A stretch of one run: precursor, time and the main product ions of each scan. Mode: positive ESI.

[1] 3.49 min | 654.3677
353.188 (82), 525.216 (39), 581.274 (164), 637.341 (999), 654.367 (132)

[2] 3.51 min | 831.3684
116.966 (16), 184.072 (21), 195.036 (223), 442.995 (11), 581.279 (41), 618.002 (33), 618.997 (13), 619.017 (32), 637.342 (209), 637.386 (10), 795.900 (15), 813.024 (7), 813.050 (11), 831.372 (999)

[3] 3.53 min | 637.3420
59.062 (11), 89.057 (7), 133.087 (10), 165.029 (22), 177.107 (9), 297.125 (22), 337.029 (12), 341.344 (7), 353.190 (84), 393.070 (9), 443.262 (14), 517.254 (10), 517.282 (7), 525.167 (15), 525.194 (22), 525.219 (29), 577.262 (7), 577.380 (14), 581.225 (18), 581.264 (178), 628.958 (26), 637.337 (999)

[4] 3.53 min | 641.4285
195.034 (40), 203.140 (48), 219.175 (999), 458.395 (35), 565.084 (35), 582.406 (46), 624.401 (43)

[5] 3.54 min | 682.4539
59.063 (82), 161.130 (9), 165.028 (9), 184.074 (24), 195.040 (11), 425.363 (19), 443.392 (24), 489.387 (55), 553.364 (21), 581.298 (5), 604.410 (6), 608.257 (19), 609.424 (17), 622.339 (28), 622.399 (11), 637.329 (156), 637.351 (58), 665.318 (46), 665.376 (33), 665.450 (55), 665.490 (17), 682.460 (999)

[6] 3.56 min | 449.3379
59.063 (839), 116.970 (36), 195.032 (100), 255.011 (53), 256.968 (32), 320.087 (35), 388.967 (39), 449.333 (999)

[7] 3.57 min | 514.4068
87.046 (61), 95.083 (96), 109.104 (74), 111.120 (70), 149.132 (149), 177.162 (57), 183.065 (223), 196.049 (55), 316.312 (70), 317.316 (164), 317.330 (282), 335.321 (417), 335.338 (534), 353.345 (443), 391.353 (117), 419.347 (999), 437.367 (83), 461.355 (276), 479.367 (538), 479.384 (238), 497.409 (66), 514.409 (355)

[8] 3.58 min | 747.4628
163.114 (81), 276.092 (96), 276.103 (60), 294.103 (59), 355.818 (31), 382.124 (40), 438.208 (78), 456.208 (44), 456.226 (71), 506.196 (444), 544.248 (77), 562.258 (377), 562.280 (82), 600.314 (41), 618.319 (999), 625.236 (41), 674.357 (72), 674.393 (396), 687.162 (33), 687.376 (33), 730.420 (63), 730.451 (170)

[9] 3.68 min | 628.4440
223.063 (88), 267.001 (83), 281.053 (82), 297.077 (33), 341.020 (60), 355.070 (344), 371.103 (363), 415.254 (61), 429.085 (52), 435.384 (999), 445.121 (104), 575.397 (39), 611.160 (40), 611.426 (44)

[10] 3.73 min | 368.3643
59.063 (999), 71.088 (36), 98.983 (32), 100.113 (85), 149.024 (261), 219.220 (47), 221.081 (51), 264.988 (52), 333.205 (160), 333.238 (102), 333.277 (145), 351.224 (179), 351.295 (45), 351.317 (60), 351.342 (45)

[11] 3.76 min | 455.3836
59.062 (999), 59.073 (197), 69.047 (128), 217.111 (136), 232.985 (203), 233.005 (141), 261.114 (298), 291.042 (105), 293.018 (105), 335.046 (581), 335.069 (112), 351.063 (403), 351.082 (115), 353.055 (289), 396.272 (306), 397.298 (122), 397.313 (938), 414.269 (646), 420.389 (252), 438.277 (193), 438.354 (428), 438.386 (386)

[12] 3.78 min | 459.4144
59.063 (999), 100.113 (178), 147.121 (108), 195.041 (225), 232.992 (212), 276.938 (111), 294.980 (344), 296.180 (115), 301.072 (116), 313.004 (118), 314.978 (79), 338.972 (317), 339.240 (184), 339.251 (82), 347.150 (207), 355.279 (126), 371.188 (128), 399.000 (133), 399.053 (311), 403.223 (89), 442.376 (374), 459.413 (810)

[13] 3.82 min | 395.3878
59.062 (22), 83.084 (80), 95.081 (57), 98.943 (145), 134.104 (34), 195.135 (163), 201.046 (647), 232.984 (290), 233.985 (268), 234.011 (179), 294.004 (200), 335.044 (320), 335.064 (53), 377.249 (170), 377.307 (57), 377.371 (227), 395.387 (999)

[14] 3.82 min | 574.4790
135.115 (49), 177.166 (113), 195.025 (207), 219.240 (31), 227.165 (96), 261.224 (69), 277.212 (336), 277.237 (212), 279.231 (142), 279.257 (248), 453.361 (45), 521.449 (145), 539.431 (444), 557.447 (880), 557.473 (540), 574.471 (999)

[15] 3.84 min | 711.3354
59.062 (165), 100.112 (39), 426.317 (161), 427.312 (283), 517.321 (222), 517.346 (999), 546.965 (183), 590.937 (142), 591.385 (190), 606.998 (48), 607.048 (337), 651.099 (150), 651.158 (83), 651.175 (150)

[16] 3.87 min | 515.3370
59.063 (219), 217.020 (95), 310.892 (28), 332.841 (59), 348.967 (120), 364.368 (92), 424.391 (66), 515.332 (999)

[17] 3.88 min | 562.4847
100.110 (999), 104.109 (411), 183.061 (234), 184.069 (781), 195.033 (402), 278.762 (289), 433.168 (599), 502.314 (129), 527.398 (264), 532.271 (532), 544.489 (269), 545.353 (404)

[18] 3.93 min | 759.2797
59.063 (49), 184.073 (87), 185.079 (14), 195.035 (8), 281.050 (9), 282.048 (15), 329.012 (14), 342.025 (6), 355.077 (6), 356.071 (8), 371.060 (185), 416.039 (15), 429.092 (9), 430.099 (7), 503.111 (13), 504.096 (20), 565.090 (105), 699.162 (12), 699.241 (12), 699.299 (21), 699.347 (9), 759.282 (999)

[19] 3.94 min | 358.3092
165.065 (11), 167.083 (15), 175.013 (18), 196.919 (16), 229.043 (24), 247.045 (23), 256.964 (143), 341.095 (338), 358.312 (999)

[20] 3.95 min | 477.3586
117.011 (79), 147.018 (49), 165.030 (221), 183.041 (280), 229.001 (627), 229.023 (61), 271.058 (40), 379.098 (95), 379.120 (95), 417.165 (116), 435.169 (999)

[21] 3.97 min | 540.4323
89.054 (10), 89.064 (19), 133.087 (35), 191.114 (42), 195.041 (216), 209.114 (58), 327.193 (82), 327.207 (217), 340.319 (56), 379.348 (39), 523.390 (46), 523.408 (116), 540.427 (999)

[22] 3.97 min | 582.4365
88.078 (70), 195.037 (88), 406.377 (48), 546.422 (14), 547.482 (84), 582.442 (999)

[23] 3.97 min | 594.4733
83.086 (41), 100.113 (513), 195.034 (54), 203.087 (74), 209.150 (56), 259.066 (125), 279.233 (923), 297.236 (89), 298.271 (45), 405.374 (104), 445.366 (109), 523.447 (296), 541.439 (30), 541.458 (211), 559.472 (999), 559.501 (138), 577.465 (622), 577.497 (93), 594.467 (910)

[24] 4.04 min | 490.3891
55.056 (31), 83.087 (27), 100.114 (565), 133.090 (19), 149.023 (41), 195.037 (23), 237.083 (91), 238.089 (39), 313.285 (104), 429.981 (35), 473.332 (323), 490.386 (999)

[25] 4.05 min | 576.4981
95.086 (31), 123.119 (33), 137.135 (38), 173.132 (41), 209.153 (38), 279.232 (753), 447.345 (40), 523.452 (68), 541.443 (37), 541.464 (82), 559.469 (999), 576.496 (775)

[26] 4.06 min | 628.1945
207.031 (69), 223.064 (238), 241.071 (34), 266.999 (231), 281.051 (203), 297.080 (104), 341.018 (174), 355.071 (952), 371.101 (999), 389.113 (32), 429.090 (180), 445.120 (277), 593.161 (79), 628.194 (604)

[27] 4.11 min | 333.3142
69.068 (41), 119.088 (163), 120.087 (82), 134.981 (58), 139.120 (381), 150.058 (122), 195.037 (487), 224.063 (149), 237.096 (153), 316.134 (177), 333.313 (999)

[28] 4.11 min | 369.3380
59.064 (402), 59.072 (241), 71.084 (88), 81.072 (94), 85.066 (999), 150.027 (256), 267.266 (171), 324.322 (753), 324.335 (659), 351.331 (784)

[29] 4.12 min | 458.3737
89.060 (38), 100.115 (41), 129.079 (31), 149.122 (66), 315.313 (120), 317.310 (245), 334.322 (74), 335.316 (335), 351.336 (101), 352.338 (152), 353.306 (38), 353.332 (178), 363.313 (168), 381.336 (106), 423.349 (223), 441.345 (999)

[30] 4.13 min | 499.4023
59.063 (89), 116.968 (36), 195.030 (139), 373.959 (64), 499.397 (999)

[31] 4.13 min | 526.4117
88.078 (551), 89.061 (68), 133.085 (83), 177.116 (224), 185.080 (163), 283.160 (162), 327.176 (43), 327.203 (999), 405.943 (218), 485.395 (159), 491.447 (266), 509.400 (244), 524.748 (248)

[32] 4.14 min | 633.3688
116.968 (127), 195.037 (999), 299.140 (166), 571.175 (38), 571.208 (102), 574.352 (102), 616.171 (330), 618.134 (79)

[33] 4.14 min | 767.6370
117.092 (48), 175.133 (98), 233.174 (78), 291.219 (44), 483.354 (999), 750.511 (33), 750.570 (31), 750.601 (206), 750.641 (73), 767.634 (442)

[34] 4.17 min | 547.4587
59.062 (41), 232.983 (37), 292.211 (68), 375.391 (62), 427.008 (97), 487.044 (44), 530.300 (92), 530.428 (999), 547.454 (125)

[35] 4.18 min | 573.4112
59.063 (193), 83.083 (7), 116.967 (8), 195.037 (190), 295.222 (6), 337.163 (14), 391.287 (7), 408.037 (8), 411.060 (15), 413.262 (8), 453.189 (16), 490.510 (33), 513.187 (17), 556.312 (27), 556.387 (18), 556.422 (27), 573.414 (999)

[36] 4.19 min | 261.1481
54.987 (35), 59.078 (49), 98.939 (31), 98.976 (999), 99.981 (351), 140.004 (159), 141.003 (38), 158.995 (299), 159.031 (100), 159.994 (60), 160.003 (206), 160.041 (340), 201.026 (67), 201.048 (99), 201.061 (157)

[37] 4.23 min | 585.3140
116.967 (100), 133.086 (33), 195.036 (999), 481.014 (38), 585.313 (215)

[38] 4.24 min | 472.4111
59.062 (371), 365.100 (24), 391.391 (49), 409.413 (142), 413.255 (25), 413.277 (146), 413.291 (25), 437.399 (69), 455.261 (53), 472.409 (999)

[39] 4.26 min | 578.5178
100.112 (70), 153.055 (46), 265.179 (39), 293.214 (46), 307.225 (35), 321.242 (38), 335.262 (52), 391.318 (53), 419.354 (267), 461.356 (154), 479.372 (999), 525.467 (63), 543.478 (242), 561.486 (759)

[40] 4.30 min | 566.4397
88.077 (66), 116.969 (54), 195.037 (454), 196.039 (181), 269.949 (50), 293.210 (80), 307.225 (52), 311.307 (54), 321.244 (48), 329.003 (87), 330.007 (182), 369.350 (512), 371.052 (438), 372.061 (999), 372.148 (48), 402.235 (69), 419.350 (135), 461.366 (144), 479.372 (674), 548.391 (112), 549.467 (81), 566.439 (625)

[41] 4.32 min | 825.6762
117.091 (42), 175.132 (89), 233.175 (67), 291.218 (43), 541.395 (999), 808.652 (333), 825.677 (619)

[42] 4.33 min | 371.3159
59.062 (262), 111.046 (38), 116.968 (536), 129.054 (92), 134.979 (44), 147.065 (33), 159.015 (49), 184.860 (45), 195.036 (999), 259.189 (52), 268.264 (69), 268.277 (39), 268.950 (104), 293.006 (36), 311.000 (148), 312.334 (41), 329.013 (189), 353.054 (126), 354.332 (51)

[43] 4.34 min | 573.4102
59.063 (191), 116.968 (11), 195.035 (117), 217.024 (14), 237.081 (22), 411.044 (9), 425.232 (12), 429.375 (6), 453.170 (6), 469.117 (12), 513.124 (10), 513.266 (35), 520.464 (10), 555.517 (7), 573.414 (999)

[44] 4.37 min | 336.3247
69.072 (54), 97.063 (51), 111.120 (41), 116.969 (488), 118.931 (57), 134.973 (202), 135.109 (101), 137.095 (51), 151.085 (64), 151.099 (80), 175.152 (69), 195.036 (958), 216.948 (38), 222.899 (58), 227.178 (98), 229.748 (39), 237.082 (999), 254.158 (83), 277.029 (87), 319.069 (116), 319.178 (233), 319.299 (438)

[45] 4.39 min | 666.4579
161.130 (463), 203.140 (76), 229.123 (58), 265.250 (54), 267.273 (79), 283.131 (59), 285.282 (59), 301.148 (195), 319.153 (104), 329.154 (108), 347.146 (154), 347.169 (151), 369.358 (92), 425.295 (307), 430.390 (100), 551.489 (62), 603.404 (81), 603.430 (110), 604.415 (114), 631.377 (50), 631.422 (999), 649.427 (169)

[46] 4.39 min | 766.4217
184.074 (11), 184.087 (8), 247.206 (9), 581.529 (7), 642.140 (38), 660.411 (31), 704.386 (88), 706.416 (70), 706.438 (16), 766.423 (999)

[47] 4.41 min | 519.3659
59.063 (79), 177.051 (102), 193.041 (18), 195.034 (34), 347.290 (49), 441.354 (31), 459.343 (30), 459.374 (40), 501.355 (508), 501.392 (35), 519.365 (999)

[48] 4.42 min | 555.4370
59.062 (285), 133.087 (14), 155.079 (15), 207.033 (55), 208.039 (30), 224.060 (23), 266.996 (83), 282.048 (71), 355.063 (39), 356.058 (25), 356.076 (88), 372.103 (165), 390.974 (173), 391.010 (17), 408.977 (24), 409.016 (18), 497.275 (46), 513.092 (20), 519.491 (27), 538.393 (55), 546.846 (83), 555.435 (999)

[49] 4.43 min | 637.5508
59.062 (139), 184.068 (62), 195.040 (86), 337.012 (74), 393.090 (90), 525.166 (182), 525.193 (104), 536.941 (47), 547.340 (35), 577.344 (85), 581.236 (999), 628.907 (38), 628.976 (51), 637.551 (464)

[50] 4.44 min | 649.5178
86.098 (12), 184.073 (363), 185.076 (137), 185.096 (14), 186.077 (64), 589.400 (11), 631.489 (20), 631.524 (18), 649.520 (999)

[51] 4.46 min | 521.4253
59.063 (436), 134.980 (107), 184.071 (374), 195.035 (999), 207.036 (88), 419.364 (649), 461.210 (461), 463.389 (330), 503.359 (344), 503.388 (940)

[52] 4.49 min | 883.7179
117.091 (31), 175.133 (77), 233.176 (63), 291.218 (37), 349.259 (39), 599.433 (999), 866.690 (327), 883.721 (731)

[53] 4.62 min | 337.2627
59.065 (282), 143.116 (40), 277.021 (450), 279.091 (999), 337.267 (310)

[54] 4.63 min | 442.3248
104.994 (171), 149.108 (43), 279.119 (39), 313.179 (94), 313.196 (42), 327.290 (43), 360.325 (999), 369.254 (227), 383.331 (92), 384.314 (69), 407.262 (190), 425.293 (73), 425.312 (410)

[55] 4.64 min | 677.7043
184.075 (48), 304.307 (33), 305.313 (37), 321.312 (44), 322.318 (97), 323.319 (45), 338.341 (502), 339.345 (999), 340.349 (540)

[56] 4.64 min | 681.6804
343.366 (31), 344.351 (999), 552.339 (32), 664.463 (165), 681.689 (202)

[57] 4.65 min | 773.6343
184.073 (901), 185.077 (161), 376.289 (121), 416.202 (75), 419.313 (70), 436.309 (999), 436.345 (118), 436.407 (50), 475.264 (55), 590.493 (42), 711.491 (64), 738.562 (82), 756.602 (56), 771.096 (57)

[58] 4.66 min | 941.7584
117.091 (44), 175.131 (90), 233.174 (89), 349.259 (43), 657.477 (999), 924.734 (334), 941.758 (937)

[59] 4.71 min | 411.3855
109.102 (209), 127.114 (50), 149.023 (78), 150.025 (55), 217.018 (999), 232.983 (41), 293.009 (55), 351.257 (31), 393.368 (34), 411.387 (383)

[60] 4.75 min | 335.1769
149.045 (103), 187.029 (86), 213.163 (123), 223.047 (94), 256.963 (135), 269.188 (138), 271.202 (191), 271.220 (69), 279.114 (281), 281.132 (176), 283.141 (89), 335.179 (999)

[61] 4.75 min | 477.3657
213.164 (39), 215.143 (129), 223.052 (187), 243.177 (53), 271.206 (245), 279.116 (321), 305.036 (184), 335.176 (663), 361.096 (466), 417.158 (999)

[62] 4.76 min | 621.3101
215.144 (41), 223.053 (130), 241.062 (20), 243.174 (18), 271.206 (101), 279.115 (135), 297.125 (22), 335.178 (135), 397.061 (51), 433.154 (61), 453.122 (207), 509.184 (592), 565.247 (376), 621.307 (999)

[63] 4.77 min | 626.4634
433.402 (999), 457.398 (49), 475.411 (51), 498.405 (36), 509.186 (54), 573.414 (102), 609.419 (39), 626.460 (210)

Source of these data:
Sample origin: Homo sapiens
Treatment: electroconvulsive therapy
Material: blood plasma
Time: about 3 weeks, before tenth ECT
Clinical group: treatment-resistant depression
Method: QTOF positive mode
Project: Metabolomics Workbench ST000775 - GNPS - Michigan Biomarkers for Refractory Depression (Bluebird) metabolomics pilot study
